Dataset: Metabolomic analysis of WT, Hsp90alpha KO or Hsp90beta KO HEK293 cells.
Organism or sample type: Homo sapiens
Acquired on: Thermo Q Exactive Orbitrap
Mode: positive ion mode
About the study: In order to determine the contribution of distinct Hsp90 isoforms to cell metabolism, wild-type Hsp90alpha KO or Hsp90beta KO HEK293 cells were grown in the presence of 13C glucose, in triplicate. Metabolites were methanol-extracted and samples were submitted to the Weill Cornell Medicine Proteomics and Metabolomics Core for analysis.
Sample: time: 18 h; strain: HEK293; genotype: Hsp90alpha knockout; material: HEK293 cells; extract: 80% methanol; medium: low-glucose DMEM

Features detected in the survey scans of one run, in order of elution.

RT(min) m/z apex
6.73 132.094 3.1e5
6.73 416.260 2.8e5
6.73 450.244 2.2e5
6.73 345.186 2.1e5
6.73 215.139 1.6e5
6.73 132.111 1.6e5
6.73 205.120 1.5e5
6.73 326.192 1.2e5
6.73 472.226 1.1e5
6.73 363.126 1.0e5
6.73 438.242 9.5e4
6.73 395.148 8.5e4
6.73 92.424 8.1e4
6.73 80.948 7.4e4
6.73 231.097 6.0e4
6.73 289.069 5.6e4
6.75 255.118 2.8e5
6.75 132.113 1.2e5
6.75 293.128 1.2e5
6.75 132.142 1.1e5
6.75 398.136 9.9e4
6.75 301.143 8.6e4
6.75 329.142 7.5e4
6.75 75.031 6.0e4
6.75 140.107 5.2e4
6.75 212.090 3.1e4
6.77 432.237 3.0e5
6.77 132.061 1.0e5
6.77 118.080 8.7e4
6.77 494.208 6.5e4
6.77 316.152 6.3e4
6.77 191.048 4.8e4
6.77 134.102 4.7e4
6.79 321.201 1.7e5
6.79 182.048 1.1e5
6.79 252.101 9.7e4
6.79 510.185 8.7e4
6.79 348.174 6.0e4
6.79 217.092 5.9e4
6.79 204.140 5.7e4
